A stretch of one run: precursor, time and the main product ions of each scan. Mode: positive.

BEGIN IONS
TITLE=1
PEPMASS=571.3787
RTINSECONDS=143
86.097 182
87.100 21
89.059 28
133.086 26
228.159 23
244.094 33
245.186 999
246.188 112
327.202 284
571.378 75
END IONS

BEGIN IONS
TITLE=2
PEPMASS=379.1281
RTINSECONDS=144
84.082 58
86.098 64
129.104 61
136.079 63
142.050 59
177.044 57
205.012 58
222.019 115
233.046 67
248.033 61
249.042 146
251.077 91
291.114 61
323.180 70
324.210 57
341.210 64
377.144 351
379.132 999
END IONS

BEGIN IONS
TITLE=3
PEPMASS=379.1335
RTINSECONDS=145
86.097 32
145.014 25
174.051 23
189.038 24
198.113 37
200.136 41
207.067 39
225.063 29
229.114 29
233.069 39
319.136 161
323.199 49
341.203 48
355.162 33
376.189 28
377.141 999
377.219 74
379.135 549
END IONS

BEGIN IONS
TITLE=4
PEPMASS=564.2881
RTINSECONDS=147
89.059 343
133.085 336
147.059 140
170.015 82
177.112 127
338.180 79
371.228 999
372.233 127
393.208 351
395.113 87
481.264 190
482.267 99
531.213 93
543.216 132
561.227 434
562.236 176
562.294 163
564.285 685
END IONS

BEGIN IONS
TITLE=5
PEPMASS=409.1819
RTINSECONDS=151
116.070 15
129.104 16
133.069 10
164.104 11
170.079 10
203.092 10
205.091 12
216.107 9
275.105 17
319.142 9
321.121 16
349.183 24
357.715 11
371.235 9
407.189 450
409.184 999
END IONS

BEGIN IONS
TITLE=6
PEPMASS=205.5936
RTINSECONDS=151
89.062 44
117.033 41
126.041 92
139.053 208
140.988 41
143.003 44
145.017 141
148.056 128
152.061 72
161.065 990
162.071 61
163.028 223
181.039 274
183.079 999
184.077 51
187.026 54
189.044 205
190.045 53
END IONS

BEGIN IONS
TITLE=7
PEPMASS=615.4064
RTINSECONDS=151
86.097 259
89.062 58
132.102 49
133.085 99
233.072 38
245.148 39
245.186 999
246.171 58
357.050 39
371.228 678
372.230 151
409.170 73
425.145 82
426.152 52
429.759 36
488.307 40
613.329 35
615.404 127
END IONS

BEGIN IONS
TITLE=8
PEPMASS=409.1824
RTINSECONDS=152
349.184 126
407.189 999
409.185 302
END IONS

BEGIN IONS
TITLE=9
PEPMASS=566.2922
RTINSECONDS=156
89.061 200
116.073 133
131.069 133
133.085 268
135.019 432
179.051 159
196.100 106
285.082 118
341.102 106
365.091 116
415.256 434
481.263 256
545.275 125
549.266 999
550.270 191
564.181 150
564.207 188
564.325 234
END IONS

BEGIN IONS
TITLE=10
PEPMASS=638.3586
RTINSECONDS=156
89.061 249
116.067 90
133.086 608
155.918 78
177.113 220
239.150 163
378.166 85
459.282 999
460.288 301
461.292 116
481.263 287
525.285 171
526.286 86
619.265 209
620.264 91
635.222 259
636.286 81
638.356 869
END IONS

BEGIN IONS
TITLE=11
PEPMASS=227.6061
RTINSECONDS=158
89.059 86
100.992 43
139.051 123
145.017 122
148.056 106
152.061 61
161.011 38
161.066 645
163.029 206
167.108 52
174.073 147
181.040 174
183.077 514
189.044 227
205.092 999
206.094 52
207.055 496
225.062 57
END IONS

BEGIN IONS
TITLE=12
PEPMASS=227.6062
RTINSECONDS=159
117.946 50
139.053 247
145.019 171
147.119 57
148.059 71
161.066 731
163.030 417
174.075 171
181.038 333
183.079 580
185.037 56
189.045 285
190.049 72
198.974 48
205.092 999
206.088 48
207.054 894
225.068 109
END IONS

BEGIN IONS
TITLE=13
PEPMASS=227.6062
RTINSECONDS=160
117.041 45
121.102 139
138.053 66
139.051 166
145.018 256
152.061 66
161.066 602
163.026 136
163.110 129
164.029 63
174.072 46
181.040 93
183.078 391
189.040 168
205.042 92
205.091 999
207.055 221
225.065 105
END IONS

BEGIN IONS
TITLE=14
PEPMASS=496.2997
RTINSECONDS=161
112.113 110
129.137 45
155.119 209
211.076 52
213.092 82
225.092 439
226.094 66
253.084 132
267.118 62
350.175 59
421.212 99
422.215 48
452.259 105
466.271 448
467.271 131
478.270 134
479.267 53
496.301 999
END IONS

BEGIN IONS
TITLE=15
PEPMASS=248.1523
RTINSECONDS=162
91.055 59
112.113 175
119.049 62
120.057 85
129.140 65
135.118 139
155.117 351
179.088 57
188.068 57
195.138 77
197.128 61
210.070 64
225.092 999
226.093 179
229.202 212
230.204 57
240.141 93
248.155 621
END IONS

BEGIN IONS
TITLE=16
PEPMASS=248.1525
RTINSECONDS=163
84.082 81
112.112 69
119.049 140
131.050 69
135.115 88
155.119 329
163.031 61
207.056 91
210.068 142
211.071 64
212.177 66
225.092 999
226.094 118
227.104 133
227.148 104
229.203 364
230.202 86
248.155 470
END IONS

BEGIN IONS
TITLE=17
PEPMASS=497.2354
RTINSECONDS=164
112.112 15
155.118 31
211.080 16
213.089 24
225.091 66
226.094 16
249.118 13
253.089 25
349.181 16
421.214 25
452.254 18
459.281 17
466.268 68
467.274 31
478.270 20
495.242 578
495.297 599
497.237 999
END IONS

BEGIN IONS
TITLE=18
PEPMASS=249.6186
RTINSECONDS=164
126.042 44
139.052 80
145.018 190
155.119 111
161.066 294
163.029 370
174.075 117
181.036 139
183.078 311
189.041 125
196.087 103
205.092 395
207.054 469
225.089 301
226.096 43
227.104 999
229.203 260
233.071 309
END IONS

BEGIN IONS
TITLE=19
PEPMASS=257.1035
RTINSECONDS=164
86.097 82
138.033 135
147.037 402
148.039 59
160.046 289
176.060 50
179.001 138
182.059 114
202.998 51
204.072 91
205.016 189
205.074 52
212.082 64
223.029 57
231.033 49
235.088 154
249.042 170
257.103 999
END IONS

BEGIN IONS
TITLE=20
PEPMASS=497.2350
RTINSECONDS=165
155.119 36
213.088 14
225.089 49
249.120 19
253.086 27
275.114 15
350.134 17
452.253 27
453.263 20
466.269 62
467.273 20
478.268 16
495.242 643
495.296 410
497.236 999
END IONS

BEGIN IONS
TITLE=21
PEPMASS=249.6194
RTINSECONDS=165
139.050 69
145.016 119
155.119 89
161.065 266
163.028 212
174.074 67
181.039 122
183.080 268
189.044 121
196.088 71
205.091 491
207.053 417
225.062 60
225.091 231
226.095 52
227.105 999
229.198 62
233.068 177
END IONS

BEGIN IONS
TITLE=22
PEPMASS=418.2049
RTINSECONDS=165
89.059 32
123.044 470
124.048 31
133.087 31
165.055 213
166.058 32
235.147 32
236.128 999
237.131 156
238.133 29
253.155 823
254.159 116
255.160 20
416.203 24
416.237 20
418.206 424
END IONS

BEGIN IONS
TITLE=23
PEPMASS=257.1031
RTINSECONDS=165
89.058 78
133.019 62
133.096 66
147.037 421
160.047 190
160.993 73
176.982 63
178.999 198
182.059 315
203.075 63
205.016 157
231.036 63
235.088 170
235.143 63
240.203 82
249.042 171
250.042 78
257.105 999
END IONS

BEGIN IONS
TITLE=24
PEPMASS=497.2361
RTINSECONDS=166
437.235 101
466.270 28
495.241 999
495.296 152
497.236 327
END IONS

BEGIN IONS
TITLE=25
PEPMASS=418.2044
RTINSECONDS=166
86.095 31
123.044 578
124.045 51
137.060 44
165.055 343
166.058 41
177.115 26
236.128 999
237.132 151
249.078 22
249.119 30
253.154 806
254.159 193
255.162 32
373.279 26
399.188 28
416.255 30
418.206 522
END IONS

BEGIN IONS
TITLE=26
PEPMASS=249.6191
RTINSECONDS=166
139.052 146
145.017 172
155.117 161
161.064 134
163.026 236
174.073 127
181.038 123
183.076 176
189.044 182
196.088 128
205.092 447
207.053 516
213.151 89
225.090 454
226.090 145
227.105 999
229.200 95
233.073 145
END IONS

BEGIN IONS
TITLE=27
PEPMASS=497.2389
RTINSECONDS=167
437.236 92
438.237 24
466.268 21
495.241 999
495.298 102
497.239 116
END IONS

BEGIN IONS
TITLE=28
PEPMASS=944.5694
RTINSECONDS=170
205.135 36
206.118 195
207.121 28
276.208 42
277.193 45
294.218 40
425.245 42
442.270 999
443.274 274
444.277 42
944.575 23
END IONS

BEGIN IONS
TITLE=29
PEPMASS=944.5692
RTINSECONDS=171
205.133 41
206.118 188
207.121 27
276.207 55
277.193 38
294.218 43
425.244 42
442.271 999
443.274 296
444.277 41
944.569 25
END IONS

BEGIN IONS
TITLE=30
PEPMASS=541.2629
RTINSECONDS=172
481.263 114
482.267 23
539.268 999
541.266 195
END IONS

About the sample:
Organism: Homo sapiens
MS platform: maXis impact HD
Extract: 90% ethanol-water
Method: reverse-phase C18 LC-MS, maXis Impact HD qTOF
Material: stool (fecal swab)
Title: American Gut Phase 1 - Metabolomics
Repository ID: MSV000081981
